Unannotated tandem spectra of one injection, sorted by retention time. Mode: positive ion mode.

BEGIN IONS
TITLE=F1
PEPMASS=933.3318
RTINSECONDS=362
469.0425 80
619.2188 999
620.2216 355
621.2205 112
622.2224 22
637.2294 117
638.2322 37
END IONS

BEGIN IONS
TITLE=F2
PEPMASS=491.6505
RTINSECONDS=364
105.0327 373
149.0580 587
215.0198 102
285.0612 82
334.0927 999
335.0955 118
371.0758 116
389.0859 84
475.1015 281
476.1044 72
END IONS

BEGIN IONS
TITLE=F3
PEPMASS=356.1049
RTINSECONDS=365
105.0327 425
106.0354 21
149.0578 999
150.0617 33
178.9985 26
197.0092 49
215.0193 104
285.0611 31
311.0747 45
END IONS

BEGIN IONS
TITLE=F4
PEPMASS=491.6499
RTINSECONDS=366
105.0327 412
149.0579 616
215.0199 114
285.0605 87
334.0924 999
335.0953 117
371.0755 120
389.0860 95
475.1010 271
476.1038 78
END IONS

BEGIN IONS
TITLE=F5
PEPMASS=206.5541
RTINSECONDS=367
77.0391 205
95.0487 171
105.0331 999
106.0426 92
117.0003 117
150.9816 92
160.9886 135
168.9920 86
178.9982 654
197.0096 914
END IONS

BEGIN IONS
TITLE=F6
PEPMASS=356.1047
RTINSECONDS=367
105.0327 468
149.0575 999
150.0605 43
163.0240 24
179.0012 43
197.0095 110
215.0188 132
267.0509 23
285.0591 50
311.0768 45
END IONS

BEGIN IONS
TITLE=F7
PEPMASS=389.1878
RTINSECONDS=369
105.0315 127
125.0956 50
149.0590 124
233.0745 999
234.0785 77
257.1313 60
285.0605 63
387.1739 61
387.2711 49
389.1898 764
END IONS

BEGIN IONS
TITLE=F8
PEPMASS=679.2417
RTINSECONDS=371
337.0998 492
338.1022 92
363.1158 26
365.1302 999
366.1340 214
367.1360 23
387.0680 36
405.0797 25
677.4358 34
END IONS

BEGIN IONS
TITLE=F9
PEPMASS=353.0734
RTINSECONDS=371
105.0334 184
106.0356 38
149.0578 175
215.0186 65
233.0751 999
234.0795 119
285.0616 57
291.2314 36
351.2125 63
END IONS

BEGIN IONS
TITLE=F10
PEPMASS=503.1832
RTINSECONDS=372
99.0432 29
105.0323 135
149.0573 999
150.0608 101
193.0825 39
282.0785 32
337.1232 28
END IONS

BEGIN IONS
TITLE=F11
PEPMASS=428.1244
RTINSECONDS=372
105.0326 907
149.0580 416
163.0252 219
181.0338 176
197.0095 210
215.0195 339
263.0391 616
267.0510 193
271.0694 999
285.0594 325
END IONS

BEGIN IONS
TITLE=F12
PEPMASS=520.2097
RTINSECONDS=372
99.0433 23
105.0321 117
149.0574 999
150.0611 107
163.0722 20
184.0698 103
193.0827 73
271.0687 47
337.1220 47
END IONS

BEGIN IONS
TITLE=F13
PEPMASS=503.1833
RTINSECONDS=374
99.0431 31
105.0324 160
149.0574 999
150.0607 112
193.0825 46
282.0786 83
475.0983 21
END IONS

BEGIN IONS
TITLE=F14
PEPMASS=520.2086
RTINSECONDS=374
105.0324 146
149.0573 999
150.0606 114
163.0727 37
184.0699 428
193.0816 66
271.0695 24
285.0621 23
334.0918 25
337.1220 31
END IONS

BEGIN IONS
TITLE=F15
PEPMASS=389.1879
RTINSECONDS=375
105.0348 77
149.0566 90
197.0072 59
215.0196 80
233.0745 999
234.0827 88
282.0852 51
285.0587 46
387.1779 47
389.1867 739
END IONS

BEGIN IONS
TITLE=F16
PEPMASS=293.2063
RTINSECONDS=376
81.0694 113
95.0481 193
105.0322 159
151.1095 870
160.9894 136
178.9977 210
197.0093 306
215.0192 566
267.0491 135
293.2050 999
END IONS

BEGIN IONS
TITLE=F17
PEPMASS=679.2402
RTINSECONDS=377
337.0987 472
338.1042 75
365.1298 999
366.1332 264
367.1354 33
391.0820 33
END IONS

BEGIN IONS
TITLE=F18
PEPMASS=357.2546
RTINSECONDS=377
105.0326 168
107.0819 29
149.0565 105
163.0732 122
192.9974 38
249.0608 141
285.0631 31
333.1167 33
355.2747 35
357.2544 999
END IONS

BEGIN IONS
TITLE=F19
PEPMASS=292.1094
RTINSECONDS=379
105.0332 393
151.1096 319
174.9870 124
178.9988 200
192.9959 162
197.0087 470
215.0181 999
249.0589 202
267.0485 146
285.0629 132
END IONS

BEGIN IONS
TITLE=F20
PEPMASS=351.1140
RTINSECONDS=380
105.0324 297
119.0475 58
133.0847 90
149.0581 154
151.1123 70
195.1170 62
197.0078 59
215.0199 135
285.0598 66
351.1128 999
END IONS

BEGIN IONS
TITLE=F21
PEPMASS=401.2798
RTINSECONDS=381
105.0310 17
149.0572 41
163.0710 10
179.0004 14
197.0081 14
215.0159 19
285.0593 10
345.1358 25
399.3049 10
401.2801 999
END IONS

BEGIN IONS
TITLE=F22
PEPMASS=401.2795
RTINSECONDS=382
105.0312 27
149.0569 30
163.0729 13
197.0076 13
215.0163 21
271.0653 17
289.0749 19
345.1376 111
399.2994 15
401.2805 999
END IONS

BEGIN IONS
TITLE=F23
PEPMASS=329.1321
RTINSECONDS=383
91.0533 20
105.0322 289
106.0363 21
119.0472 438
120.0509 30
149.0568 999
150.0605 57
163.0721 612
164.0757 68
END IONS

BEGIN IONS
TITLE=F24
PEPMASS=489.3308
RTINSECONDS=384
105.0311 57
149.0573 67
150.0601 20
197.0096 14
215.0187 23
285.0569 17
334.0905 125
371.0711 22
475.0979 36
489.3311 999
END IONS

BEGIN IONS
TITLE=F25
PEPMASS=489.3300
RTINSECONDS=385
105.0320 56
149.0567 103
215.0189 38
285.0601 28
334.0906 129
371.0740 31
475.0981 44
487.2943 15
487.3294 15
489.3307 999
END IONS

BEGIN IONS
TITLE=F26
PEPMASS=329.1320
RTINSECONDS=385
105.0317 267
119.0465 220
149.0569 999
150.0616 45
163.0725 278
164.0751 27
215.0182 25
END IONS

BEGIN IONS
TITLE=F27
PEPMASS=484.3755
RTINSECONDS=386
89.0579 349
105.0332 733
133.0828 999
149.0544 647
178.9986 410
197.0111 371
215.0167 426
334.0928 310
419.3031 298
465.3142 333
END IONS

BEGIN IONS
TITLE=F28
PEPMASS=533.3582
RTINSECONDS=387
105.0317 99
113.0583 29
149.0567 999
150.0597 91
193.0820 121
278.0757 27
351.1364 41
533.3586 188
END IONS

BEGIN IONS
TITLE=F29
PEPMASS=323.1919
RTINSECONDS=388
109.0030 109
136.9972 999
138.0005 28
155.0074 149
211.0690 35
END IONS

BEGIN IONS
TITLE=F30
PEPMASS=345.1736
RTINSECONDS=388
105.0319 900
106.0345 48
163.0717 694
164.0765 62
215.0393 98
233.0506 183
285.0376 25
289.1127 417
290.1157 42
345.1739 999
END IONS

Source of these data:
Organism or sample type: Homo sapiens
Mass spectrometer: maXis
Preparation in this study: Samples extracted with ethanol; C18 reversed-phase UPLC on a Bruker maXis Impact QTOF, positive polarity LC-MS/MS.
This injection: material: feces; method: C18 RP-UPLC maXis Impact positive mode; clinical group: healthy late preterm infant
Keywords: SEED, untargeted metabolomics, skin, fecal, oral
